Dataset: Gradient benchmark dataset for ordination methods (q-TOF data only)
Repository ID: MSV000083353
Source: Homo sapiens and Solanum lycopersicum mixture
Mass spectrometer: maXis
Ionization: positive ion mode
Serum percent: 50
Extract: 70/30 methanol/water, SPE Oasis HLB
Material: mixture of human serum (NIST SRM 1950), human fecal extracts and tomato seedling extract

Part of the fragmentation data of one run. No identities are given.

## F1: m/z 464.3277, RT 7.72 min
#M/Z,I
292.2998,100.0
310.3093,28.5
189.1288,20.5
293.3056,16.4
165.0560,8.5
136.0797,7.4
155.0119,7.3
311.3138,6.5
446.2945,5.8
149.0968,5.6
191.1059,5.2
151.0781,5.1
255.0646,4.4
230.0589,4.0
136.1181,4.0
173.0992,3.7
390.2761,3.5
108.0964,3.5
96.0906,3.3
111.0695,3.3
391.2691,3.3

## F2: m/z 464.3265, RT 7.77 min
#M/Z,I
292.3004,100.0
310.3103,28.2
293.3020,22.7
311.3136,6.9
155.0113,6.8
167.0729,5.2
390.2731,3.2
294.3023,2.1
446.2954,2.0
189.1284,1.9
98.9852,1.8
81.0718,1.6
135.1185,1.5
119.0883,1.5
177.1321,1.4
196.2024,1.2
273.1922,1.2
175.1192,1.1
177.0916,1.1
145.0993,1.1
138.1276,1.1
95.0791,1.0
97.1006,1.0
312.3205,1.0

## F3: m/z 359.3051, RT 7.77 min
#M/Z,I
135.1179,100.0
149.1327,53.5
121.1026,48.6
107.0872,47.9
95.0877,28.8
147.1184,25.3
189.1681,24.3
163.1141,22.4
109.1018,20.8
119.0870,20.5
133.1031,19.6
175.1502,18.6
161.1310,17.3
235.1672,17.3
163.1482,16.9
123.1178,16.8
93.0697,16.6
195.1364,16.5
203.1801,15.7
323.2750,15.6
105.0705,15.6
131.0893,15.0
159.1178,14.5
177.1297,13.7
185.1331,12.7
249.1828,11.4
145.1034,10.9
136.1198,10.9

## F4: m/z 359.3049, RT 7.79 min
#M/Z,I
135.1174,100.0
149.1339,96.4
121.1019,96.2
107.0857,71.1
95.0860,60.5
109.1024,55.5
163.1502,38.2
133.1013,35.7
147.1190,35.4
159.1192,30.5
161.1343,29.4
119.0852,28.9
93.0705,28.6
195.1384,27.3
189.1645,26.1
175.1472,24.8
177.1655,22.8
163.1132,20.9
177.1302,19.9
150.1353,18.5
123.1179,17.7
187.1496,17.1
181.1241,17.1
249.1857,14.6
209.1539,13.9
105.0679,13.8
149.0984,13.7
157.1030,13.5

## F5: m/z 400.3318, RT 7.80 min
#M/Z,I
135.1181,100.0
149.1341,80.3
107.0868,69.8
121.1019,68.5
109.1013,59.3
163.1479,57.7
147.1171,48.9
195.1373,43.2
359.2928,35.6
323.2730,29.6
133.0996,28.3
187.1486,27.9
161.1324,26.8
189.1628,26.0
203.1823,23.9
95.0868,23.9
177.1642,23.2
105.0709,21.5
93.0718,20.2
145.1013,20.0
181.1246,18.5
159.1169,18.3
175.1529,18.1
123.1184,17.5
249.1847,16.4
177.1277,16.4
150.1348,14.3
341.2833,14.1

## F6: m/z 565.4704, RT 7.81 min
#M/Z,I
359.2938,100.0
149.1341,69.5
323.2717,66.7
341.2863,44.2
135.1165,43.8
195.1387,38.6
163.1487,34.7
249.1861,31.4
109.1015,26.7
177.1655,25.5
360.2994,23.1
245.2251,22.1
175.1477,19.6
189.1660,19.6
123.1156,18.1
263.2018,18.1
121.1007,17.7
161.1345,16.3
217.1959,15.8
203.1804,15.4
293.2098,15.3
95.0881,15.0
209.1550,14.7
159.1183,14.5
205.1583,13.6
181.1230,13.5
164.1559,12.9
223.1704,12.7

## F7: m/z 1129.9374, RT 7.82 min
#M/Z,I
359.2932,100.0
360.2939,29.9
155.0708,23.6
249.1851,16.4
135.1181,16.1
341.2781,15.1
323.2791,13.6
149.1338,11.6
263.2046,9.8
177.1662,8.7
361.2942,8.6
312.0914,7.0
399.2783,6.9
181.1240,6.5
495.3503,6.4
163.1495,6.4
235.1198,6.3
195.1393,6.1
232.1297,5.9
380.2151,5.6
417.2975,5.5
659.4745,5.5
199.0986,5.2

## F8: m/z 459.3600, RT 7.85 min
#M/Z,I
149.0973,100.0
433.2622,16.0
150.1015,13.0
415.2503,11.5
457.3328,9.0
165.0918,7.0
95.0881,6.5
149.1347,5.7
105.0693,5.5
434.2641,5.2
351.1855,4.9
451.2807,4.5
333.1688,3.9
147.1189,3.8
189.1223,3.7
151.1077,3.6
121.1004,3.6
283.1245,3.3
193.1249,3.1
305.2352,3.1
184.0708,2.7
255.2095,2.7
163.1144,2.7
191.1092,2.7
360.2981,2.7
253.1129,2.5
98.0673,2.4
119.0921,2.4

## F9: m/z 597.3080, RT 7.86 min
#M/Z,I
227.0712,100.0
286.1446,38.6
312.1584,33.6
112.0767,23.2
169.0662,22.9
201.0543,21.1
199.0734,18.9
260.1318,17.4
197.0602,15.9
175.0390,15.1
141.0689,14.2
287.1399,11.1
160.0496,10.4
159.0455,10.1
253.0875,9.4
228.0751,8.7
131.0516,8.4
170.0658,8.3
399.1244,8.2
310.1432,8.2
140.1122,8.0
135.0459,7.7
558.0152,7.7
595.2730,5.7
312.0983,5.6
211.0729,5.5
218.0827,5.5
219.0852,5.1

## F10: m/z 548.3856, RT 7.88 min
#M/Z,I
184.0736,100.0
104.1083,14.7
185.0778,4.4
258.1125,3.8
105.1105,3.6
365.3062,3.0
125.0014,2.5
86.0968,2.1
530.3632,2.1
422.2384,1.3
193.0623,1.3
119.0852,1.2
186.0797,1.2
491.2864,1.1
187.1272,1.0
250.1794,1.0

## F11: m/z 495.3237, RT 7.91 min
#M/Z,I
155.0107,100.0
184.0735,40.1
98.9856,35.2
353.3067,14.5
173.0226,11.5
165.0952,8.9
327.2906,6.3
104.1106,5.9
95.0895,5.8
229.0386,4.1
335.2584,3.9
205.1198,3.8
156.0208,3.7
185.0794,3.6
433.3333,3.6
345.2183,3.3
193.1166,3.2
124.9989,3.0
331.0639,2.9

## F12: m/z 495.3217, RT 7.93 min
#M/Z,I
155.0115,100.0
98.9846,33.2
184.0758,18.3
229.0467,7.3
173.0231,5.6
156.0139,3.5
95.0852,3.0
104.1068,2.4
353.2980,2.3
157.0204,2.2
109.0990,2.1
313.2726,2.1
331.0763,1.8
165.0921,1.6
83.0862,1.4
211.0355,1.4
185.0772,1.3
230.0512,1.3
149.1297,1.3
354.3122,1.3
135.1171,1.3
479.3143,1.2
107.0846,1.2
122.0636,1.2
147.1183,1.2
125.0918,1.1
86.0994,1.1
161.1348,1.1

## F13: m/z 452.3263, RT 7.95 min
#M/Z,I
280.3006,100.0
298.3089,22.2
281.3049,17.3
137.0592,12.0
177.0903,11.3
378.2853,8.0
434.2998,6.9
299.3208,5.3
280.2554,4.8
189.1631,3.6
339.2628,3.3
333.1269,3.3

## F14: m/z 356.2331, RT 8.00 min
#M/Z,I
135.0455,100.0
136.0483,21.2
131.0491,18.3
275.1553,11.5
117.0690,11.1
185.0931,9.3
149.0600,8.9
185.0610,6.8
173.0583,6.6
183.0780,6.3
157.0664,6.0
152.1136,5.9
166.1341,5.1
183.1165,5.0
293.1597,4.9
169.0718,4.7
166.0426,4.7
224.1250,4.7
257.1456,4.6
92.0245,4.6
126.0959,4.4
103.0195,4.3
171.0782,4.3
175.0773,4.3
110.0627,4.1

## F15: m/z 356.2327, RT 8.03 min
#M/Z,I
135.0451,100.0
131.0505,15.2
275.1510,13.4
103.0567,11.1
161.0624,9.5
115.0539,8.2
136.0467,7.5
173.0627,6.8
175.0757,5.9
91.0582,5.5
257.1479,5.2
187.0709,4.2
157.0697,4.1
255.1431,3.8
135.1206,3.6
225.1238,3.6
117.0723,3.6
209.0853,3.4
147.0785,3.3
239.1322,3.2
157.0985,3.1
128.0611,3.1
185.0963,3.0
144.0593,3.0
107.0500,2.6
185.0572,2.6
133.9675,2.6
135.0797,2.5

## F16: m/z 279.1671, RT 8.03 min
#M/Z,I
149.0242,100.0
275.1520,35.7
257.1428,14.0
150.0271,12.8
121.0302,8.8
276.1555,7.0
239.1322,4.3
167.0392,2.9
210.9264,2.9
201.0504,2.7
147.0449,2.6
119.0842,2.6
233.1087,2.3

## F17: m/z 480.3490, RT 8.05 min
#M/Z,I
275.1537,100.0
257.1441,15.0
165.0923,13.7
293.1635,12.8
239.1342,7.6
276.1595,5.3
294.1684,3.3
149.0964,3.3
407.2767,3.0
425.3466,2.9
393.2636,2.8
189.0947,2.6
277.1553,2.3
258.1481,2.3
245.1869,2.0
213.1104,1.9
272.9898,1.9
279.2351,1.9
108.0891,1.8
191.1064,1.8
203.1476,1.8
184.0647,1.7
107.0875,1.7

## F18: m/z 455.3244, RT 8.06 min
#M/Z,I
275.1529,100.0
165.0928,79.6
239.1830,72.6
133.1069,61.6
211.0924,58.7
147.1160,52.3
161.1361,51.1
109.0997,49.4
262.2292,47.7
453.2170,47.7
222.0539,46.5
199.1502,44.7

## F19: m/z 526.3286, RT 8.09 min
#M/Z,I
341.3044,100.0
342.3088,20.6
155.0119,18.8
173.0203,15.5
354.3019,12.6
98.9874,8.2
184.0735,7.3
88.0414,5.3
267.2674,5.0
106.0488,4.7
421.2658,3.9
242.0467,3.0
308.2895,2.9
355.3037,2.4
343.3055,1.9
149.1317,1.7
97.1030,1.6
309.3148,1.6
195.1053,1.5
193.1957,1.5
109.0977,1.5
95.0731,1.5
168.0093,1.4
111.1158,1.4
483.2297,1.3
509.3094,1.3
285.2758,1.2
137.1355,1.2

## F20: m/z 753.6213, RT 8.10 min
#M/Z,I
359.2937,100.0
360.2979,29.5
341.2837,17.6
195.1389,14.5
323.2745,13.8
149.1340,13.1
263.2017,10.0
209.1555,9.4
249.1856,9.3
163.1494,8.9
135.1170,6.9
177.1652,6.3
342.2900,6.0
245.2286,5.7
189.1651,5.2
191.1810,5.1
181.1234,4.9
223.1724,4.9
235.1697,4.9
205.1982,4.5
324.2777,4.4
203.1807,4.2
277.2183,4.2
151.1136,4.0
361.3009,3.7
217.1953,3.6
237.1857,3.6
109.1012,3.4

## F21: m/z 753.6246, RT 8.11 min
#M/Z,I
359.2939,100.0
360.2971,28.7
341.2841,18.0
195.1387,13.1
323.2729,12.4
149.1333,11.5
249.1860,10.5
163.1490,9.3
209.1548,8.9
263.2013,8.7
177.1652,7.6
135.1174,7.0
181.1227,5.6
245.2263,5.4
223.1708,4.9
342.2865,4.4
191.1803,4.3
217.1963,4.2
235.1704,4.2
189.1638,4.0
203.1804,3.8
205.1599,3.8
324.2771,3.7
277.2167,3.5
361.2996,3.5
121.1013,3.3
109.1022,3.1
219.1759,2.8

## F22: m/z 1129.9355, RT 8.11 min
#M/Z,I
359.2942,100.0
360.2976,25.2
341.2839,13.8
323.2739,4.7
342.2875,3.7
361.3011,3.4
195.1388,3.3
249.1858,3.0
209.1547,2.8
149.1339,2.8
263.2009,2.7
163.1490,2.6
223.1701,2.5
245.2273,2.5
177.1652,2.4
169.1227,2.1
191.1812,2.1
237.1857,2.0
277.2167,1.8
205.1960,1.7
135.1174,1.6
699.5698,1.5
235.1696,1.3
324.2764,1.3
735.5900,1.2
181.1226,1.2
231.2118,1.2
753.6011,1.1

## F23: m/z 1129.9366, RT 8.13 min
#M/Z,I
359.2940,100.0
360.2974,24.9
341.2837,14.1
323.2729,4.9
342.2874,3.4
195.1389,3.4
361.3005,3.0
263.2009,2.9
209.1545,2.9
249.1857,2.9
223.1701,2.8
149.1335,2.7
177.1648,2.7
245.2274,2.7
163.1496,2.6
169.1231,2.3
191.1804,2.1
237.1858,2.0
277.2169,1.7
135.1177,1.7
205.1957,1.6
699.5695,1.6
235.1701,1.4
181.1234,1.3
324.2769,1.3
735.5897,1.2
231.2110,1.1
217.1960,1.1

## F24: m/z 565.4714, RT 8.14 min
#M/Z,I
359.2937,100.0
149.1331,31.9
360.2975,29.1
135.1176,27.0
323.2723,25.3
195.1389,23.5
263.2010,20.4
341.2832,19.5
163.1490,18.0
249.1854,17.7
177.1658,15.7
209.1542,11.9
181.1228,11.7
205.1580,11.0
203.1796,10.5
95.0857,10.1
235.1683,9.9
121.1015,9.5
223.1712,9.4
109.1023,8.8
217.1969,8.4
187.1496,8.3
151.1130,8.1
277.2156,7.9
189.1638,7.8
324.2747,6.4
245.2284,6.3
237.1834,6.2

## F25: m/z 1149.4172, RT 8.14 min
#M/Z,I
399.2865,100.0
359.2946,99.4
755.5282,35.8
360.2975,26.3
773.5402,20.6
756.5358,17.7
400.2901,15.7
341.2835,10.2
357.2784,10.0
774.5422,9.5
757.5352,6.6
1113.8167,5.6
791.5521,5.5
1114.8297,5.5
557.9123,4.9
361.3010,4.6
557.4117,4.5
775.5502,4.4
195.1392,4.3
737.0605,4.0
249.1858,3.6
245.2258,3.6
209.1548,3.5
263.2013,3.5
736.5530,3.4
149.1316,3.3
163.1491,3.3
792.5476,3.2

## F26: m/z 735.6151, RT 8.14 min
#M/Z,I
359.2948,100.0
323.2729,32.3
360.3008,22.5
341.2844,20.8
163.1494,15.8
249.1859,14.8
195.1384,14.2
149.1322,13.9
263.2033,12.7
209.1520,12.4
235.1724,11.7
181.1212,9.8
177.1640,8.7
135.1167,8.0
203.1792,7.7
191.1811,7.4
223.1680,7.1
189.1617,7.1
205.1608,6.8
324.2727,6.6
150.1357,6.0
121.1028,5.7
361.3003,5.6
342.2828,5.1
151.1151,4.9
245.2227,4.9
277.2164,4.8
221.1552,4.4

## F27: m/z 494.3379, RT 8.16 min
#M/Z,I
353.3073,100.0
155.0108,72.2
98.9835,35.0
184.0706,31.4
354.3051,25.7
322.3136,14.5
433.2603,14.0
451.2697,13.3
179.0608,8.4
415.2582,6.8
191.1084,6.0
98.0592,5.6
104.1089,5.6
191.1840,5.6
455.3177,5.1
331.0786,5.0
261.2669,4.7
313.2925,4.7
324.3186,4.7
121.1029,4.7
153.1269,4.6
173.0244,4.6
95.0885,4.4
243.0567,4.3
452.2932,4.2
196.1266,4.1
229.0499,4.1
431.3849,4.1

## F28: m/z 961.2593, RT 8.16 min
#M/Z,I
359.2943,100.0
399.2857,53.9
755.5303,26.8
773.5394,23.0
756.5298,21.9
360.3015,16.7
400.2884,13.4
433.2696,11.8
774.5501,11.6
149.1324,10.1
451.2711,9.1
195.1370,9.0
341.2806,8.5
757.5367,8.4
357.2760,7.9
209.1586,7.5
235.1705,7.5
169.1221,7.1
791.5471,6.8
245.2250,6.6
401.2966,5.8
342.2881,5.7
515.3240,5.4
191.1813,5.1
263.2053,5.0
137.1343,4.8
277.2230,4.6
99.0348,4.5

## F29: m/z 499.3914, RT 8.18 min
#M/Z,I
451.2725,100.0
469.3712,52.2
433.2638,49.6
415.2534,38.3
184.0735,27.1
497.3576,18.8
452.2681,15.7
155.0105,15.6
451.2216,11.3
470.3653,11.1
397.2541,8.9
100.0394,7.6
98.9836,7.0
156.0690,6.7
434.2625,6.0
219.1384,5.8
479.2823,5.7
228.9767,5.3
416.2506,5.0
104.1077,4.9
185.0694,4.9
433.5131,4.8
137.0583,4.7
455.2748,4.6
86.0952,4.4
101.0431,4.4
203.0294,4.3
230.0448,4.3

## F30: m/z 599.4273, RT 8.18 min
#M/Z,I
221.1540,100.0
165.0943,35.8
203.1453,30.5
222.1612,21.2
163.1121,14.9
287.2035,12.2
166.0943,11.2
211.1476,10.5
427.2867,9.9
391.2594,9.0
161.1345,8.9
147.0816,8.8
185.1369,8.6
187.1500,8.3
247.1690,7.6
183.1191,7.3
191.1105,7.1
337.1970,7.1
365.2444,6.4
121.0986,6.3
453.2896,6.1
137.0990,6.0
133.1004,6.0
286.2018,6.0
327.2317,6.0
171.1204,5.9
184.0667,5.8
151.0769,5.7

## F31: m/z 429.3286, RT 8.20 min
#M/Z,I
149.0985,100.0
147.1178,76.8
269.1914,68.0
287.1985,56.0
289.2158,52.9
173.1335,52.1
151.0775,46.6
175.1125,45.9
253.1912,41.7
133.1030,34.1
251.1764,33.8
95.0883,33.6
299.2373,33.3
157.1012,32.9
161.1290,30.7
189.1248,29.9
177.1254,27.7
395.2924,27.7
121.1007,26.4
411.2876,25.9
185.1301,25.6
211.1449,25.6
145.1008,24.6
255.2130,24.3
281.2259,24.3
267.1700,24.1
187.1469,23.5
271.2098,22.5

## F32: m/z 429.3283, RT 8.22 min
#M/Z,I
149.0977,100.0
151.0756,69.4
115.0371,57.3
147.1197,40.7
289.2185,34.0
411.2997,33.1
161.1365,33.0
269.1902,32.8
393.2806,26.0
109.1018,25.1
197.1315,23.4
267.1771,21.8
251.1792,20.6
229.1607,20.6
173.0934,20.5
315.2232,19.6
105.0730,17.7
107.0892,17.7
287.2027,17.5
189.1217,17.3
157.1054,16.6
181.1220,16.2
177.0878,15.5
281.2364,14.7
337.2692,14.7
125.0976,14.6
201.1672,14.3
187.1505,14.3

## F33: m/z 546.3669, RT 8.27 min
#M/Z,I
257.1663,100.0
146.9838,27.6
341.3044,26.7
487.2816,15.3
422.2424,10.2
180.1040,8.6
342.3134,8.0
255.1469,7.9
138.0558,6.2
258.1634,6.1
229.1693,5.7
240.1006,5.7
164.9961,3.6
109.1041,2.7
184.0749,2.5
165.0863,2.5
123.1207,2.5
493.9969,2.5
225.1916,2.2
159.1382,2.0
131.0714,2.0
215.1903,2.0
265.1124,2.0
146.9449,1.9
223.1690,1.8
488.2834,1.8
363.2844,1.8
140.0701,1.7

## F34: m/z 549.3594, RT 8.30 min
#M/Z,I
257.1646,100.0
258.1703,22.5
180.1017,13.7
422.2467,9.7
255.1445,6.1
146.9818,6.0
341.3091,5.2
229.1757,4.4
423.2398,4.0
547.3350,3.9
493.9980,3.1
177.1658,2.7
147.0805,2.6
257.1122,2.4
473.2820,2.4
505.3293,2.4
342.3042,2.4
184.0791,2.1
530.3492,2.1
303.1365,2.1
104.1088,2.1
259.1695,2.0
279.2040,2.0
363.2323,2.0
446.2360,2.0

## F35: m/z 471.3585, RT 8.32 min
#M/Z,I
321.2739,100.0
165.0892,51.6
109.1024,31.9
99.0519,27.3
177.1098,21.3
187.1471,20.9
116.9867,19.7

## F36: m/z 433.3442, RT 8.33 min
#M/Z,I
151.0763,100.0
271.2068,70.0
253.1970,42.6
191.1087,36.9
273.2207,17.2
255.2093,16.5
161.1313,15.5
272.2085,15.2
145.1029,14.6
205.1263,14.6
289.2149,14.4
147.1168,11.8
177.0896,11.5
152.0796,10.9
173.1329,8.7
254.1974,8.0
159.1205,7.6
192.1127,7.0
165.0919,5.6
125.0973,5.4
274.2267,4.9
187.1450,4.8
175.1508,4.7
206.1289,4.4
256.2147,4.4
290.2174,4.4
203.1116,4.2
186.1392,4.1

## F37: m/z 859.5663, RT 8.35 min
#M/Z,I
650.3059,100.0
471.3444,94.2

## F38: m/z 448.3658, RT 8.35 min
#M/Z,I
151.0755,100.0
191.1060,17.3
205.1252,12.3
412.3335,11.7
152.0789,9.5
177.0919,8.0
176.0851,7.3
430.3425,6.9
164.0804,5.6
150.0656,5.6
189.0900,5.3
123.1157,5.2
173.0952,4.8
165.0909,4.5
105.0721,3.9
149.0934,3.9
175.0723,3.9
135.1181,3.5
203.1118,3.5
123.0799,3.4
249.0976,3.1
125.0636,3.1
95.0422,3.0
145.1013,2.9
383.2133,2.9
206.1315,2.8

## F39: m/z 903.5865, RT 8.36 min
#M/Z,I
470.3290,100.0
471.3494,70.0
149.0987,56.9
135.0965,55.6
472.3356,54.4
99.0450,51.9

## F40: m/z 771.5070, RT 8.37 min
#M/Z,I
397.2711,100.0
415.2816,63.4
398.2787,29.3
416.2856,21.3
609.4348,11.1
472.3468,10.9
341.1610,10.5
579.4361,9.6
415.2351,9.4
387.1769,9.3
337.1248,8.1
439.2969,8.0
421.0466,7.8
295.1587,7.6
201.0586,7.4
471.3557,7.4

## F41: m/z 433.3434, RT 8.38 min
#M/Z,I
255.2115,100.0
273.2219,73.0
256.2147,19.0
161.1332,15.1
274.2256,13.8
147.1172,11.9
415.3210,11.2
159.1176,8.9
173.1333,6.8
357.2787,5.1
416.3240,2.8
145.1022,2.8
213.1627,2.4
257.2197,2.3
121.1021,2.3
397.3118,2.2
133.1036,2.2
162.1352,2.0
119.0865,2.0
151.0766,1.9
105.0704,1.8
107.0857,1.8
215.1801,1.8
199.1464,1.8
174.1369,1.7
131.0856,1.6
148.1234,1.6
285.2569,1.6

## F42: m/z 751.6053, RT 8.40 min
#M/Z,I
357.2782,100.0
358.2821,29.5
339.2698,26.1
375.2902,24.3
359.2918,12.8
319.2255,11.1
340.2717,9.1
161.1334,9.0
195.1360,7.9
135.1159,6.8
376.2972,5.8
147.1169,5.3
207.1412,5.1
149.1338,5.1
321.2582,4.5
209.1570,4.3
229.1582,4.1
320.2302,4.0
275.2027,3.9
187.1494,3.9
455.3100,3.9
163.1496,3.8
175.1496,3.8
221.1570,3.8
323.2717,3.8
189.1674,3.7
201.1667,3.6
249.1870,3.2

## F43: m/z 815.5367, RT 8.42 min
#M/Z,I
443.3482,100.0
397.2669,88.3
357.2746,78.7
398.2744,36.1
444.3474,30.0
552.5226,29.0
339.2635,27.6
358.2822,27.3
449.2598,20.2
553.5155,20.0
441.3373,19.9
439.3202,18.9
503.3301,16.7
429.3038,14.9
381.2054,14.8
798.4860,14.2
458.2162,14.0
628.3410,13.0
173.0792,12.7
385.2763,12.4
442.3309,12.3
525.2054,12.3
443.2744,12.0
441.2971,11.8
224.1774,11.6
180.1024,11.3
457.2251,11.3

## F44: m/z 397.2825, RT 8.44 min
#M/Z,I
147.1172,100.0
161.1378,97.6
95.0904,83.6
133.0992,53.1
159.1182,50.2
121.0925,49.3
350.3268,47.9
199.1004,45.1
227.1466,44.6
331.9544,40.4
140.0425,39.9
122.1078,38.0
135.1151,36.6
116.9718,36.1
395.7192,36.1

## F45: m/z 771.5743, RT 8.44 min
#M/Z,I
397.2706,100.0
398.2745,27.4
399.2791,2.8
357.2794,2.2
449.2636,2.1
358.2859,2.0
339.2698,1.4
184.0753,1.4

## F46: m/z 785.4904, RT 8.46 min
#M/Z,I
449.2574,100.0
431.2452,35.9
450.2589,30.1
397.2711,8.2
432.2482,7.5
727.4551,6.7
413.2328,6.5
487.3476,4.5
181.1055,4.4
184.0753,3.8
472.2640,3.6
699.3393,3.5
398.2834,3.2
488.3377,2.9
358.2778,2.9
449.1743,2.8
451.2743,2.8
451.2114,2.8

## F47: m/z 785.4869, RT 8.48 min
#M/Z,I
184.0727,100.0
622.0154,30.3
727.4575,29.4
728.4583,29.4
449.2655,28.4
215.1888,27.1
154.1047,25.9
591.9611,25.6

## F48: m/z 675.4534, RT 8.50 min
#M/Z,I
291.2291,100.0
247.2084,94.0
103.0404,76.7
121.0616,32.9
177.1125,21.6
207.1270,20.8
235.1138,18.8
315.9539,18.6
133.0858,17.9
163.1002,17.4
292.2370,16.1
193.1240,15.1
278.0678,15.1
506.2925,15.1
149.1352,14.8
197.0805,14.3
113.0174,13.6
273.2184,12.8

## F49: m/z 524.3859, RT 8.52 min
#M/Z,I
184.0743,100.0
104.1078,14.9
185.0777,6.0
125.0007,4.9
341.3060,3.7
506.3609,3.5
258.1102,2.6
86.0975,1.8
507.3640,1.1

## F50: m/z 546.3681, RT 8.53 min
#M/Z,I
487.2791,100.0
104.1073,36.2
488.2828,27.3
341.3053,22.9
146.9820,20.1
342.3064,5.4
506.3599,5.2
443.2538,3.3
184.0755,3.1
489.2850,3.1
105.1115,2.7
86.0972,2.3
176.9929,2.3
240.0998,2.2
507.3658,2.0
216.9786,1.9
341.2361,1.8
477.2292,1.4
447.2150,1.4
488.2234,1.3
506.2909,1.3
125.0036,1.3
181.0286,1.3
334.9572,1.2
343.3099,1.2
198.9700,1.2
95.0859,1.1
180.9594,1.1

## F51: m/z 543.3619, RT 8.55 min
#M/Z,I
487.2784,100.0
104.1074,56.7
341.3040,27.0
146.9830,20.9
506.3589,14.0
216.9773,7.5
240.0986,7.1
184.0739,7.0
488.2870,5.1
503.2413,4.4
334.9586,4.1
477.2277,3.6
198.9716,3.6
359.2368,3.5
507.3636,3.3
273.0103,3.1
506.2849,2.4
86.0965,2.2
443.2510,2.2
447.2914,2.2
495.2434,2.1
342.3108,2.1
308.9445,2.0
181.0294,1.9
447.2170,1.9
254.9973,1.9
258.0440,1.8
267.2663,1.7
